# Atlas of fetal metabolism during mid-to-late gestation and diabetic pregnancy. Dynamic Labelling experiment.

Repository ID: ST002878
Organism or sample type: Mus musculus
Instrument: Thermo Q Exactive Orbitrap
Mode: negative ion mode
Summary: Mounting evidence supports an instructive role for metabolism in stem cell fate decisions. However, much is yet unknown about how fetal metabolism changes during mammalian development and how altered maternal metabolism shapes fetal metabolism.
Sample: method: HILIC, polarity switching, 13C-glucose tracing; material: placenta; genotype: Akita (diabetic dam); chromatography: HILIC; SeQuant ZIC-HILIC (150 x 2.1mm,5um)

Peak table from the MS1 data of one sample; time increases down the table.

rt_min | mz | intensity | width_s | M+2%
11.87 | 212.0926 | 1.0e4 | 58 | -
11.87 | 139.0750 | 1.0e4 | 33 | -
11.87 | 226.1075 | 9.5e3 | 43 | -
11.87 | 299.2580 | 9.3e3 | 30 | -
11.87 | 142.0396 | 8.6e3 | 30 | -
11.87 | 260.9169 | 7.6e3 | 23 | -
11.93 | 520.8101 | 1.4e4 | 114 | -
11.93 | 87.0549 | 1.3e4 | 101 | -
11.98 | 156.9537 | 4.4e4 | 138 | -
11.98 | 420.8534 | 3.1e4 | 138 | -
11.98 | 260.9280 | 2.4e4 | 397 | -
11.98 | 483.9453 | 1.6e4 | 138 | -
11.98 | 262.9185 | 1.2e4 | 118 | -
11.98 | 116.9327 | 1.1e4 | 33 | -
11.98 | 244.8737 | 1.0e4 | 20 | -
11.98 | 286.0122 | 9.7e3 | 43 | -
11.98 | 156.9196 | 9.6e3 | 23 | -
12.03 | 134.8931 | 4.4e4 | 53 | -
12.03 | 358.8791 | 2.9e4 | 121 | -
12.03 | 417.9739 | 2.7e4 | 131 | -
12.03 | 236.9203 | 1.2e4 | 111 | -
12.03 | 168.0571 | 1.1e4 | 43 | -
12.03 | 222.9256 | 1.1e4 | 63 | -
12.09 | 377.9814 | 4.2e4 | 138 | -
12.09 | 319.8979 | 1.9e4 | 453 | -
12.09 | 293.8977 | 1.9e4 | 166 | -
12.09 | 259.9198 | 1.5e4 | 453 | -
12.09 | 274.9241 | 1.2e4 | 74 | -
12.14 | 485.1969 | 1.6e5 | 20 | -
12.14 | 320.8944 | 7.0e4 | 453 | -
12.14 | 476.8181 | 2.4e4 | 94 | -
12.14 | 507.1783 | 2.1e4 | 20 | -
12.14 | 398.8713 | 1.5e4 | 124 | -
12.14 | 136.8902 | 1.5e4 | 50 | -
12.14 | 254.9059 | 1.0e4 | 57 | -
12.14 | 322.8840 | 1.0e4 | 36 | -
12.14 | 313.9300 | 9.9e3 | 16 | -
12.14 | 180.9247 | 9.9e3 | 36 | -
12.14 | 200.0927 | 9.5e3 | 30 | -
12.14 | 200.1724 | 9.0e3 | 43 | -
12.14 | 362.8767 | 9.0e3 | 63 | -
12.20 | 345.1266 | 6.4e4 | 26 | -
12.20 | 367.1083 | 2.9e4 | 26 | -
12.20 | 407.1008 | 1.3e4 | 13 | -
12.20 | 359.8900 | 1.2e4 | 124 | -
12.20 | 153.0291 | 1.2e4 | 121 | -
12.20 | 166.0456 | 1.2e4 | 70 | -
12.20 | 286.8894 | 8.4e3 | 33 | -
12.25 | 187.1187 | 1.9e4 | 20 | -
12.25 | 473.0721 | 1.5e4 | 13 | -
12.25 | 437.8249 | 1.0e4 | 26 | -
12.31 | 217.0714 | 2.5e4 | 23 | -
12.31 | 371.0411 | 1.7e4 | 13 | -
12.31 | 246.8968 | 1.3e4 | 40 | -
12.31 | 142.0495 | 1.2e4 | 223 | -
12.31 | 191.0925 | 1.0e4 | 57 | -
12.31 | 119.0600 | 1.0e4 | 70 | -
12.31 | 142.0396 | 9.5e3 | 44 | -
12.36 | 199.1050 | 1.8e4 | 17 | -
12.36 | 246.0563 | 1.4e4 | 30 | -
12.36 | 393.9552 | 1.2e4 | 111 | -
12.36 | 438.8638 | 1.1e4 | 101 | -
12.42 | 276.9311 | 2.7e4 | 456 | -
12.42 | 460.8457 | 2.3e4 | 152 | -
12.42 | 120.9950 | 1.3e4 | 111 | -
12.42 | 281.9017 | 1.2e4 | 121 | -
12.42 | 256.9137 | 1.1e4 | 124 | -
12.42 | 122.0314 | 1.1e4 | 149 | -
12.42 | 417.1781 | 8.6e3 | 23 | -
12.47 | 272.0177 | 1.5e4 | 172 | -
12.47 | 327.9839 | 9.3e3 | 20 | -
12.53 | 220.9350 | 5.0e4 | 502 | -
12.53 | 298.9125 | 4.9e4 | 564 | -
12.53 | 286.9110 | 4.2e4 | 53 | -
12.53 | 210.9303 | 2.9e4 | 57 | -
12.53 | 149.0593 | 1.4e4 | 463 | -
12.53 | 149.0342 | 1.2e4 | 66 | -
12.53 | 294.8874 | 8.8e3 | 37 | -
12.59 | 208.9334 | 6.8e4 | 57 | -
12.59 | 336.8973 | 4.7e4 | 200 | -
12.59 | 407.9886 | 4.2e4 | 14 | -
12.59 | 288.9080 | 2.1e4 | 50 | -
12.59 | 154.0495 | 1.1e4 | 43 | -
12.59 | 330.9207 | 1.1e4 | 73 | -
12.59 | 242.1028 | 8.9e3 | 30 | -
12.59 | 313.9299 | 8.4e3 | 24 | -
12.65 | 342.0429 | 2.0e5 | 14 | -
12.65 | 240.0503 | 2.0e5 | 14 | -
12.65 | 364.0250 | 1.1e5 | 14 | -
12.65 | 386.0069 | 9.4e4 | 17 | -
12.65 | 216.0502 | 9.1e4 | 14 | -
12.65 | 258.9201 | 7.9e4 | 639 | -
12.65 | 172.0604 | 4.6e4 | 17 | -
12.65 | 146.0444 | 2.5e4 | 14 | -
12.65 | 136.9607 | 7.8e3 | 37 | -
12.70 | 337.8660 | 1.2e4 | 24 | -
12.70 | 385.8594 | 9.9e3 | 60 | -
12.76 | 176.9279 | 1.3e4 | 378 | -
12.76 | 332.8952 | 1.2e4 | 74 | -
12.81 | 233.9230 | 6.4e4 | 369 | -
12.87 | 194.0897 | 8.7e4 | 39 | -
12.87 | 203.0557 | 4.4e4 | 52 | -
12.87 | 478.9631 | 2.3e4 | 29 | -
12.87 | 502.9817 | 2.3e4 | 32 | -
12.87 | 172.9488 | 1.4e4 | 306 | -
12.87 | 205.0527 | 1.3e4 | 20 | -
12.87 | 461.1583 | 1.1e4 | 60 | -
12.87 | 180.0765 | 8.3e3 | 29 | -
12.92 | 397.0177 | 8.2e4 | 33 | -
12.92 | 235.1202 | 4.2e4 | 476 | -
12.92 | 287.0380 | 3.5e4 | 23 | -
12.92 | 406.0181 | 3.0e4 | 29 | -
12.92 | 156.9503 | 2.1e4 | 375 | -
12.92 | 263.0673 | 1.5e4 | 19 | -
12.92 | 168.0571 | 1.3e4 | 13 | -
12.92 | 393.0020 | 1.3e4 | 16 | -
12.92 | 172.9912 | 1.3e4 | 105 | -
12.92 | 215.0552 | 1.1e4 | 99 | -
12.92 | 185.0449 | 8.5e3 | 23 | -
12.97 | 357.0255 | 1.8e5 | 26 | -
12.97 | 291.0541 | 1.8e5 | 23 | -
12.97 | 174.9533 | 1.3e5 | 395 | -
12.97 | 115.9192 | 1.0e5 | 337 | -
12.97 | 300.0543 | 8.4e4 | 23 | -
12.97 | 459.1408 | 8.2e4 | 16 | -
12.97 | 419.1484 | 6.6e4 | 16 | -
12.97 | 251.0615 | 6.2e4 | 20 | -
12.97 | 265.0561 | 5.8e4 | 23 | -
12.97 | 353.1768 | 5.3e4 | 16 | -
12.97 | 525.1119 | 5.2e4 | 16 | -
12.97 | 372.9993 | 4.9e4 | 26 | -
12.97 | 223.0868 | 4.6e4 | 23 | -
12.97 | 269.0722 | 4.2e4 | 20 | -
12.97 | 356.1848 | 3.9e4 | 29 | -
12.97 | 307.0280 | 3.7e4 | 23 | -
12.97 | 337.1845 | 3.7e4 | 33 | -
12.97 | 565.1044 | 3.5e4 | 19 | -
12.97 | 440.1043 | 3.3e4 | 23 | -
12.97 | 412.9917 | 3.2e4 | 29 | -
12.97 | 141.0655 | 3.1e4 | 39 | -
12.97 | 334.1406 | 3.1e4 | 19 | -
12.97 | 329.1584 | 2.9e4 | 19 | -
12.97 | 340.0465 | 2.8e4 | 19 | -
12.97 | 374.1328 | 2.7e4 | 23 | -
12.97 | 457.0184 | 2.6e4 | 16 | -
12.97 | 321.0586 | 2.6e4 | 16 | -
12.97 | 482.9717 | 2.2e4 | 23 | -
12.97 | 263.0794 | 2.1e4 | 16 | -
12.97 | 427.0064 | 2.1e4 | 16 | -
12.97 | 205.0762 | 1.9e4 | 13 | -
12.97 | 389.0223 | 1.9e4 | 19 | -
12.97 | 504.9540 | 1.8e4 | 23 | -
12.97 | 74.9893 | 1.6e4 | 870 | -
12.97 | 225.0821 | 1.5e4 | 19 | -
12.97 | 508.1328 | 1.4e4 | 13 | -
12.97 | 231.0050 | 1.3e4 | 430 | -
12.97 | 331.0467 | 1.3e4 | 13 | -
12.97 | 235.1805 | 1.3e4 | 148 | -
12.97 | 478.9999 | 1.2e4 | 13 | -
12.97 | 343.0622 | 1.2e4 | 62 | -
12.97 | 116.9194 | 1.2e4 | 13 | -
12.97 | 379.0413 | 1.2e4 | 19 | -
12.97 | 260.1282 | 1.1e4 | 295 | -
12.97 | 363.0260 | 1.1e4 | 16 | -
12.97 | 271.2270 | 1.0e4 | 16 | -
12.97 | 142.0859 | 9.2e3 | 42 | -
13.03 | 146.0939 | 5.5e4 | 19 | -
13.03 | 462.9896 | 5.4e4 | 36 | -
13.03 | 143.0811 | 5.2e4 | 33 | -
13.03 | 230.0746 | 4.8e4 | 26 | -
13.03 | 210.0846 | 4.7e4 | 39 | -
13.03 | 181.0579 | 4.7e4 | 26 | -
13.03 | 488.9810 | 3.3e4 | 26 | -
13.03 | 448.9885 | 2.9e4 | 26 | -
13.03 | 327.0303 | 2.9e4 | 26 | -
13.03 | 186.1122 | 2.6e4 | 432 | -
13.03 | 145.1017 | 2.4e4 | 23 | -
13.03 | 199.0686 | 2.3e4 | 26 | -
13.03 | 631.0765 | 2.1e4 | 16 | -
13.03 | 236.1042 | 2.1e4 | 601 | -
13.03 | 480.0967 | 2.0e4 | 26 | -
13.03 | 582.9302 | 2.0e4 | 19 | -
13.03 | 267.0355 | 1.9e4 | 19 | -
13.03 | 197.9566 | 1.8e4 | 587 | -
13.03 | 301.0646 | 1.8e4 | 13 | -
13.03 | 604.9124 | 1.6e4 | 23 | -
13.03 | 541.0861 | 1.5e4 | 13 | -
13.03 | 145.0857 | 1.5e4 | 16 | -
13.03 | 313.1655 | 1.4e4 | 16 | -
13.03 | 446.0105 | 1.3e4 | 20 | -
13.03 | 281.1497 | 1.3e4 | 175 | -
13.03 | 386.1807 | 1.3e4 | 40 | -
13.03 | 262.1439 | 1.2e4 | 88 | -
13.03 | 226.1075 | 1.1e4 | 53 | -
13.03 | 183.1376 | 9.3e3 | 36 | -
13.09 | 165.0630 | 1.2e4 | 19 | -
13.09 | 610.9195 | 1.1e4 | 23 | -
13.09 | 221.1171 | 9.5e3 | 46 | -
13.14 | 173.9561 | 1.9e5 | 405 | -
13.14 | 126.0545 | 3.9e4 | 49 | -
13.14 | 568.9526 | 1.4e4 | 29 | -
13.14 | 588.9400 | 1.3e4 | 19 | -
13.14 | 110.0709 | 1.2e4 | 171 | -
13.20 | 229.0792 | 5.5e4 | 39 | -
13.20 | 200.0927 | 1.1e4 | 23 | -
13.25 | 215.0918 | 1.1e4 | 49 | -
13.25 | 140.9848 | 8.8e3 | 63 | -
13.30 | 334.8949 | 7.8e4 | 189 | -
13.30 | 310.8765 | 4.7e4 | 222 | -
13.30 | 343.8951 | 1.8e4 | 165 | -
13.30 | 476.8179 | 1.6e4 | 23 | -
13.30 | 297.9162 | 1.5e4 | 212 | -
13.30 | 520.8089 | 1.2e4 | 20 | -
13.30 | 256.9140 | 1.1e4 | 29 | -
13.30 | 299.9121 | 8.5e3 | 16 | -
13.35 | 158.9427 | 1.4e4 | 135 | -
13.35 | 293.8979 | 1.2e4 | 16 | -
13.35 | 304.8997 | 1.2e4 | 16 | -
13.35 | 198.9353 | 1.1e4 | 20 | -
13.35 | 153.0906 | 1.1e4 | 150 | -
13.41 | 392.8329 | 9.3e3 | 13 | -
13.47 | 168.0804 | 1.3e4 | 39 | -
13.47 | 97.0280 | 1.1e4 | 261 | -
13.52 | 155.9455 | 1.4e5 | 382 | -
13.52 | 341.1904 | 8.6e4 | 23 | -
13.52 | 222.0961 | 1.8e4 | 19 | -
13.52 | 512.9766 | 1.7e4 | 19 | -
13.52 | 253.0851 | 1.1e4 | 160 | -
13.57 | 301.0495 | 2.1e5 | 23 | -
13.57 | 391.1785 | 8.5e4 | 16 | -
13.57 | 341.0416 | 8.0e4 | 23 | -
13.57 | 407.0134 | 6.6e4 | 26 | -
13.57 | 413.1602 | 5.3e4 | 16 | -
13.57 | 231.0618 | 5.1e4 | 23 | -
13.57 | 384.1907 | 4.3e4 | 23 | -
13.57 | 284.0707 | 4.3e4 | 26 | -
13.57 | 293.0623 | 3.8e4 | 23 | -
13.57 | 211.0590 | 3.5e4 | 26 | -
13.57 | 385.0315 | 3.1e4 | 26 | -
13.57 | 174.9607 | 2.9e4 | 405 | -
13.57 | 447.0057 | 2.7e4 | 26 | -
13.57 | 251.0517 | 2.6e4 | 23 | -
13.57 | 497.1424 | 2.5e4 | 16 | -
13.57 | 384.1285 | 2.4e4 | 23 | -
13.57 | 238.0910 | 2.3e4 | 16 | -
13.57 | 485.0241 | 2.2e4 | 16 | -
13.57 | 251.0932 | 2.1e4 | 16 | -
13.57 | 257.0856 | 2.0e4 | 19 | -
13.57 | 136.9349 | 1.9e4 | 385 | -
13.57 | 337.0258 | 1.9e4 | 19 | -
13.57 | 315.0441 | 1.8e4 | 23 | -
13.57 | 258.0810 | 1.8e4 | 13 | -
13.57 | 422.9873 | 1.8e4 | 19 | -
13.57 | 350.0420 | 1.8e4 | 23 | -
13.57 | 367.0208 | 1.8e4 | 23 | -
13.57 | 357.0155 | 1.8e4 | 19 | -
13.57 | 407.0470 | 1.7e4 | 13 | -
13.57 | 455.0127 | 1.6e4 | 13 | -
13.57 | 381.2017 | 1.4e4 | 289 | -
13.57 | 390.0346 | 1.3e4 | 19 | -
13.57 | 490.0922 | 1.1e4 | 19 | -
13.57 | 141.0543 | 1.1e4 | 279 | -
13.57 | 204.0876 | 1.1e4 | 76 | -
13.57 | 126.0295 | 1.0e4 | 42 | -
13.63 | 156.9427 | 8.8e4 | 395 | -
13.63 | 174.1004 | 7.3e4 | 23 | -
13.63 | 279.0677 | 3.9e4 | 23 | -
13.63 | 317.0233 | 3.8e4 | 23 | -
13.63 | 173.1108 | 3.3e4 | 19 | -
13.63 | 362.1466 | 3.3e4 | 23 | -
13.63 | 132.0782 | 2.0e4 | 13 | -
13.63 | 294.1780 | 1.8e4 | 688 | -
13.63 | 194.0325 | 1.8e4 | 13 | -
13.63 | 244.0776 | 1.6e4 | 13 | -
13.63 | 365.1902 | 1.5e4 | 19 | -
13.63 | 476.9946 | 1.4e4 | 16 | -
13.63 | 233.0588 | 1.4e4 | 13 | -
13.63 | 151.0610 | 1.0e4 | 92 | -
13.63 | 135.0297 | 1.0e4 | 33 | -
13.63 | 153.0655 | 9.8e3 | 59 | -
13.68 | 168.0571 | 8.5e3 | 36 | -
13.74 | 209.0894 | 1.9e4 | 138 | -
13.74 | 166.9560 | 1.8e4 | 440 | -
13.74 | 99.0074 | 1.0e4 | 89 | -
13.74 | 173.0078 | 1.0e4 | 20 | -
13.79 | 246.0562 | 1.7e4 | 46 | -
13.79 | 96.9868 | 1.5e4 | 397 | -
13.79 | 117.0655 | 1.3e4 | 347 | -
13.79 | 222.9256 | 1.1e4 | 23 | -
13.79 | 200.1723 | 1.1e4 | 23 | -
13.79 | 200.0926 | 9.4e3 | 20 | -
13.85 | 144.9740 | 3.5e4 | 143 | -
13.85 | 221.1536 | 1.9e4 | 643 | -
13.85 | 134.8931 | 1.4e4 | 49 | -
13.85 | 426.8578 | 1.1e4 | 126 | -
13.85 | 120.0440 | 1.0e4 | 26 | -
13.90 | 282.9100 | 1.3e4 | 182 | -
13.90 | 417.1781 | 1.3e4 | 40 | -
13.90 | 253.9051 | 1.2e4 | 115 | -
13.90 | 172.9505 | 1.2e4 | 105 | -
13.90 | 258.9024 | 1.1e4 | 79 | -
13.90 | 215.0917 | 1.1e4 | 53 | -
13.90 | 440.8584 | 1.1e4 | 30 | -
13.96 | 272.0177 | 1.4e4 | 257 | -
13.96 | 264.9074 | 1.4e4 | 139 | -
14.01 | 162.9589 | 2.1e5 | 72 | -
14.01 | 137.9391 | 3.5e4 | 98 | -
14.01 | 262.9185 | 1.2e4 | 133 | -
14.01 | 135.0801 | 9.6e3 | 62 | -
14.06 | 135.9436 | 8.9e4 | 148 | -
14.06 | 234.9203 | 4.1e4 | 362 | -
14.06 | 221.1171 | 9.9e3 | 43 | -
14.12 | 286.9110 | 3.8e4 | 46 | -
14.12 | 210.9303 | 2.9e4 | 53 | -
14.12 | 288.9080 | 1.9e4 | 50 | -
14.12 | 483.9453 | 1.4e4 | 120 | -
14.12 | 335.9004 | 1.0e4 | 60 | -
14.12 | 254.9058 | 9.8e3 | 63 | -
14.17 | 208.9333 | 7.3e4 | 43 | -
14.17 | 257.9237 | 2.1e4 | 663 | -
14.17 | 225.0881 | 1.0e4 | 30 | -
14.23 | 253.0851 | 9.6e3 | 79 | -
14.23 | 242.1030 | 9.5e3 | 27 | -
14.29 | 313.9300 | 1.1e4 | 20 | -
14.29 | 286.9238 | 1.0e4 | 30 | -
14.29 | 294.8875 | 1.0e4 | 60 | -
14.29 | 172.9912 | 9.8e3 | 63 | -
14.29 | 327.9839 | 9.4e3 | 33 | -
14.29 | 172.9277 | 8.6e3 | 33 | -
14.34 | 304.8998 | 1.1e4 | 40 | -
14.34 | 122.0314 | 9.4e3 | 20 | -
14.34 | 153.0906 | 9.3e3 | 80 | -
14.34 | 176.0816 | 9.2e3 | 50 | -
14.34 | 232.0829 | 8.7e3 | 53 | -
14.40 | 244.1654 | 4.1e4 | 23 | -
14.40 | 310.9011 | 2.9e4 | 195 | -
14.40 | 201.0868 | 1.4e4 | 17 | -
14.40 | 536.7827 | 1.1e4 | 140 | -
14.40 | 430.8175 | 9.8e3 | 24 | -
14.40 | 216.9207 | 9.0e3 | 40 | -
14.40 | 213.1483 | 8.4e3 | 33 | -
14.46 | 297.9161 | 1.3e4 | 205 | -
14.46 | 174.0771 | 1.1e4 | 23 | -
14.46 | 166.0473 | 1.0e4 | 33 | -
14.46 | 142.0859 | 9.3e3 | 30 | -
14.46 | 154.9523 | 9.0e3 | 40 | -
14.51 | 170.0921 | 2.2e4 | 23 | -
14.51 | 249.0934 | 1.9e4 | 13 | -
14.51 | 196.9088 | 9.3e3 | 17 | -
14.56 | 209.1007 | 5.1e4 | 23 | -
14.56 | 192.0738 | 2.0e4 | 17 | -
14.56 | 398.8712 | 1.8e4 | 192 | -
14.56 | 315.0650 | 1.4e4 | 16 | -
14.56 | 103.0386 | 1.1e4 | 199 | -
14.56 | 198.9353 | 1.1e4 | 76 | -
14.56 | 173.9686 | 8.9e3 | 30 | -
14.56 | 196.0614 | 8.4e3 | 26 | -
14.62 | 292.8905 | 7.3e4 | 378 | -
14.62 | 264.1596 | 1.2e4 | 311 | -
14.62 | 498.8297 | 1.0e4 | 83 | -
14.62 | 274.9241 | 1.0e4 | 83 | -
14.62 | 492.7921 | 8.5e3 | 23 | -
14.68 | 438.8639 | 1.1e4 | 83 | -
14.68 | 217.0718 | 1.0e4 | 43 | -
14.68 | 442.8322 | 9.8e3 | 17 | -
14.68 | 163.1115 | 7.4e3 | 33 | -
14.73 | 234.9320 | 1.8e4 | 619 | -
14.73 | 321.8940 | 1.3e4 | 150 | -
14.73 | 196.9275 | 1.1e4 | 102 | -
14.73 | 359.8905 | 1.1e4 | 120 | -
14.73 | 393.9553 | 9.3e3 | 63 | -
14.79 | 432.8539 | 9.7e3 | 46 | -
14.84 | 417.9738 | 2.2e4 | 198 | -
14.84 | 460.8454 | 2.2e4 | 176 | -
14.84 | 299.9122 | 9.9e3 | 36 | -
14.89 | 290.0283 | 2.0e4 | 492 | -
14.89 | 286.9241 | 1.2e4 | 20 | -
14.95 | 293.8901 | 1.6e4 | 369 | -
15.00 | 416.8406 | 1.7e4 | 169 | -
15.06 | 222.9255 | 8.7e3 | 30 | -
15.11 | 154.0494 | 1.0e4 | 27 | -
15.11 | 125.0229 | 9.8e3 | 60 | -
15.23 | 172.1411 | 9.4e3 | 89 | -
15.23 | 197.0811 | 8.4e3 | 23 | -
15.28 | 156.9538 | 3.8e4 | 254 | -
15.28 | 342.8723 | 9.8e3 | 73 | -
15.34 | 520.8078 | 2.1e4 | 340 | -
15.34 | 153.0655 | 1.1e4 | 83 | -
15.34 | 393.9551 | 9.1e3 | 33 | -
15.34 | 139.0134 | 9.1e3 | 43 | -
15.39 | 162.9589 | 1.9e5 | 13 | -
15.39 | 198.9354 | 1.0e4 | 33 | -
15.39 | 135.0800 | 9.3e3 | 60 | -
15.45 | 313.9299 | 1.2e4 | 57 | -
15.45 | 174.0771 | 1.1e4 | 33 | -
15.50 | 135.9436 | 6.9e4 | 286 | -
15.50 | 158.0457 | 1.0e4 | 73 | -
15.56 | 542.7902 | 1.5e4 | 251 | -
15.56 | 482.8235 | 1.5e4 | 205 | -
15.62 | 117.0444 | 9.9e3 | 30 | -
